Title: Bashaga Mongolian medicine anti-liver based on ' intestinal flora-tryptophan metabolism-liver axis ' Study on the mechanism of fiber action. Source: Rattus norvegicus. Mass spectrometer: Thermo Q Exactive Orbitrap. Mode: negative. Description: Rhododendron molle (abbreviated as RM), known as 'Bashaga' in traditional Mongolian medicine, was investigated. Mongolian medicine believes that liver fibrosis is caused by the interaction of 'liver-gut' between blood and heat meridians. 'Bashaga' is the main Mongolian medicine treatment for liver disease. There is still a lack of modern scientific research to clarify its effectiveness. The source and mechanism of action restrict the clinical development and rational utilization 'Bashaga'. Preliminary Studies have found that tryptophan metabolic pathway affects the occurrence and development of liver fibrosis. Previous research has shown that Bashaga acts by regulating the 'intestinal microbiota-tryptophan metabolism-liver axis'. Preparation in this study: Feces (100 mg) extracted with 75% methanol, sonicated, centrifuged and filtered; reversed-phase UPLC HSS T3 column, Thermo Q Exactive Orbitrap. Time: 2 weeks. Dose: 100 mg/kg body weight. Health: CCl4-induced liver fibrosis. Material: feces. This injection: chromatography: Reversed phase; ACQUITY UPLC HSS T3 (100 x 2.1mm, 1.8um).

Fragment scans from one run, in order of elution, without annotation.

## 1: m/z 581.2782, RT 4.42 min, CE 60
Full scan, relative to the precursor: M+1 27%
61.987 533
79.956 163
96.959 999
117.058 89
359.676 104
454.747 102
457.994 111
549.163 118

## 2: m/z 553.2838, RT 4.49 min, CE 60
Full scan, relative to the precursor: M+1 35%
61.987 211
79.956 505
80.964 63
83.914 30
95.951 286
96.959 999
173.147 31
185.803 33
447.230 35
553.281 46

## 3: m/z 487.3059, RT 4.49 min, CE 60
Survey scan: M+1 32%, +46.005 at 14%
55.042 101
61.987 164
68.048 118
79.956 244
96.959 999
205.034 149
347.697 125
360.965 127

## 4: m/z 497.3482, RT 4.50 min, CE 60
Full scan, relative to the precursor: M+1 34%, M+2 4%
61.987 999
79.956 284
96.958 187
134.004 126
224.969 135
341.942 121
435.713 121

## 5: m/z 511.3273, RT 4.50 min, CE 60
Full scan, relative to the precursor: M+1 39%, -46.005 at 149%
61.987 999
79.956 863
80.964 547
255.288 382
326.896 454

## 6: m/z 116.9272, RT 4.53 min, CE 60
99.924 999
100.924 94
116.927 129

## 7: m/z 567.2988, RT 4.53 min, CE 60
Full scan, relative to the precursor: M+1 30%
56.899 63
61.987 288
79.956 437
80.964 76
87.069 70
95.951 160
96.959 999
105.131 66
138.933 70
315.893 81

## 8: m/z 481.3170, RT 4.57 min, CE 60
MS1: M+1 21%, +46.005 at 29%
61.987 999
79.956 672
80.964 536
96.959 679
97.989 435
197.810 454

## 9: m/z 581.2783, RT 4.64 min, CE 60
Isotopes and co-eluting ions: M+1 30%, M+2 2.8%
61.987 58
79.956 389
80.964 83
95.951 142
96.959 999

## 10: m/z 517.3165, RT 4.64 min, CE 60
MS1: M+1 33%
51.921 470
61.987 999
64.966 574
68.972 592
79.984 573
81.941 588
125.069 621
425.664 754
515.705 838

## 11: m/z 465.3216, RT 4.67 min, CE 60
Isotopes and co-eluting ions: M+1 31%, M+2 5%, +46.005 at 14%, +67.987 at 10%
61.987 999
79.956 958
96.958 506
269.725 436
465.320 565

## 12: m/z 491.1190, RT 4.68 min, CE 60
61.987 999
91.098 844
153.176 808
164.900 839
335.412 889
403.090 833

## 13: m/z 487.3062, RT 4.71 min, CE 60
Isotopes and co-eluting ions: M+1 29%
53.913 54
57.033 73
79.956 112
85.028 64
96.959 999
99.044 63
103.869 86
249.879 60
404.439 70
487.307 112

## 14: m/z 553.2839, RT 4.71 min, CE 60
61.987 79
79.956 279
96.959 999
147.945 41
314.323 39
405.679 37

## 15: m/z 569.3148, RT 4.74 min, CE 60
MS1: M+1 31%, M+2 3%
61.987 242
79.956 233
96.959 999
136.038 68
330.199 65
342.364 86
520.973 104

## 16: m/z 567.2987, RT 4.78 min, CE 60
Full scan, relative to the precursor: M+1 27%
61.987 138
67.014 30
79.956 531
80.964 30
95.951 129
96.959 999
188.963 26
242.789 29

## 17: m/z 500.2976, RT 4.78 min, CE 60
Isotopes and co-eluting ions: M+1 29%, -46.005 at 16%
61.987 999

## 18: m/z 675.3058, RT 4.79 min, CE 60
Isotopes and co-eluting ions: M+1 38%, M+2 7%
59.012 999
61.987 683
79.979 755
142.070 816
387.307 812
615.933 994

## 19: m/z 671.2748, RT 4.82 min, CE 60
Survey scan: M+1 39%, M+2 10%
79.956 129
80.964 999
93.972 35
147.158 31

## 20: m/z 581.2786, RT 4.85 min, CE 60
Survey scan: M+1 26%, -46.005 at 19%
61.987 255
79.956 894
83.049 140
95.950 247
96.959 999
157.118 150
382.436 169

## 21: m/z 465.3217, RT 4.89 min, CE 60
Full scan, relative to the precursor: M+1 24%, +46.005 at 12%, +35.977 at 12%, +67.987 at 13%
58.404 375
61.451 410
69.033 584
70.106 434
79.956 754
92.343 999
140.546 517
151.441 436
163.075 539
191.659 515
292.436 655

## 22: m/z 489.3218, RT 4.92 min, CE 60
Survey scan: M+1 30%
51.940 106
55.020 109
83.049 999
89.068 118
181.803 129
359.235 148
466.985 167
470.175 131
489.322 251

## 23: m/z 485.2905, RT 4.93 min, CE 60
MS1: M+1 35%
61.987 999
96.959 527
102.933 251
130.953 238
139.910 253
306.717 260
382.401 242

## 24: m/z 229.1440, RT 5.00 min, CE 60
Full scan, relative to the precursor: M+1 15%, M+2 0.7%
53.902 696
54.042 712
125.862 999
212.255 845

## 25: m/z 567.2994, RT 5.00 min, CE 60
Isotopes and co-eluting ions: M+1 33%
61.987 231
79.956 712
96.959 999
98.054 104
199.968 119
507.882 120
521.032 163

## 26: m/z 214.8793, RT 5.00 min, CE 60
61.987 553
122.893 999
144.008 34

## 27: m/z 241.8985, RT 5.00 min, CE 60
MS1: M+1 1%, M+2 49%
61.987 178
103.919 999

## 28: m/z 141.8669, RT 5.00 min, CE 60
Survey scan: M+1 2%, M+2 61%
52.935 387
67.027 435
76.021 444
141.867 999

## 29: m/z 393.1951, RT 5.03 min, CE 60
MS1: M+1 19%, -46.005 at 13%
74.993 81
75.881 74
79.956 304
80.964 999
96.959 314
346.783 105

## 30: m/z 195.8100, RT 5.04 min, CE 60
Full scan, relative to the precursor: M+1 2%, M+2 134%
61.987 188
103.919 999

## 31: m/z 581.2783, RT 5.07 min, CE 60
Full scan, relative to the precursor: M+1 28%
61.987 101
79.956 732
80.964 142
96.959 999
187.059 100
345.661 107
521.032 167

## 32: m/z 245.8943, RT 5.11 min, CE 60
53.204 24
61.987 999
70.823 25
72.132 27
91.920 27
92.343 151
95.041 29
105.443 33
180.568 28
186.715 34

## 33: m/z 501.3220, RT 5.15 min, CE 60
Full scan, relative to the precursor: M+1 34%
61.987 675
103.071 616
262.753 644
454.692 659
501.323 999

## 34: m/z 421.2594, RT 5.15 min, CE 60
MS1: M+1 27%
80.964 752
139.117 999
275.931 891
377.108 956
421.258 979

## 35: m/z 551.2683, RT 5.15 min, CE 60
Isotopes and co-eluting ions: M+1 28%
61.987 94
79.956 999
80.964 77
81.083 62
83.049 82
95.951 119
96.959 647
172.950 73
248.785 71
328.014 54
479.668 68
508.536 67
535.636 71

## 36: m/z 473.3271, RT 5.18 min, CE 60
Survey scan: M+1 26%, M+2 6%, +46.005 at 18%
96.959 999
105.125 289
124.904 374
215.901 248
230.096 239
302.328 259

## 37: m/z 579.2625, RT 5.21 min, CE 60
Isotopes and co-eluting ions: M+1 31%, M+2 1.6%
56.991 20
79.956 999
80.964 36
83.049 187
95.951 397
96.959 398
163.006 101
180.862 26
205.813 23
579.262 30

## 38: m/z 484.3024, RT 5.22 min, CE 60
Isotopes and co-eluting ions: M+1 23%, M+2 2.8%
61.987 999
92.342 26

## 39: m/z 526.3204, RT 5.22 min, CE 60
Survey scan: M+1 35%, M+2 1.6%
61.987 999
79.956 827
96.959 759
109.077 637
179.905 681
188.869 659
219.901 759
263.991 660
315.188 689

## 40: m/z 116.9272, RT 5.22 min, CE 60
71.986 27
74.043 25
87.092 31
99.924 999
100.924 73
116.927 165

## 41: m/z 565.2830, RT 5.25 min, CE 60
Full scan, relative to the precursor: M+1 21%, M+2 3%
50.904 149
61.987 341
79.956 947
96.959 999
509.762 168
521.027 155

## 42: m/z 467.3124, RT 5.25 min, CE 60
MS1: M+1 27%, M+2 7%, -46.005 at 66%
57.033 942
58.028 999
61.987 130
78.958 207
79.956 129
96.959 149
109.925 129
281.253 184

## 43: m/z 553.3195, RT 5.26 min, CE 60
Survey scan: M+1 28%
61.987 198
79.956 999
81.952 86
95.951 166
96.959 814
290.805 97
412.199 94
521.050 93

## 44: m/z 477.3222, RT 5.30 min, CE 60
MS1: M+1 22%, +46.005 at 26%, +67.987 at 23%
61.987 999
64.935 587
203.013 868
441.259 802

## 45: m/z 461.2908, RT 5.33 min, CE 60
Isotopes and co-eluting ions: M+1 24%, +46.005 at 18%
55.951 798
70.903 688
140.098 847
174.060 793
214.958 843
227.022 999

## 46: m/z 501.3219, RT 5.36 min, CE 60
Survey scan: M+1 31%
61.987 727
268.942 164
439.317 228
501.320 999

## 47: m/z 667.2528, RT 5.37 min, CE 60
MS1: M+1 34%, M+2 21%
61.987 999
103.919 597
142.114 241
475.567 281
588.114 280

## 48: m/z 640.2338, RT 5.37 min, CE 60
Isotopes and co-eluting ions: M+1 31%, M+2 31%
127.031 635
149.960 655
163.885 710
414.478 681
475.168 586
501.582 781
521.054 999

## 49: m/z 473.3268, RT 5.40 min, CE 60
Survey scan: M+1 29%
58.938 579
61.987 767
67.034 531
191.787 657
211.919 742
219.972 643
444.151 736
473.325 999

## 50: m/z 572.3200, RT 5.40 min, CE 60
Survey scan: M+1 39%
61.987 999
101.058 60
264.032 68
310.921 64
483.556 75

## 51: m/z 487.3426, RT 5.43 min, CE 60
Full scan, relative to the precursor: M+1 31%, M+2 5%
64.809 198
92.345 417
155.217 170
390.814 198
407.462 243
487.341 999
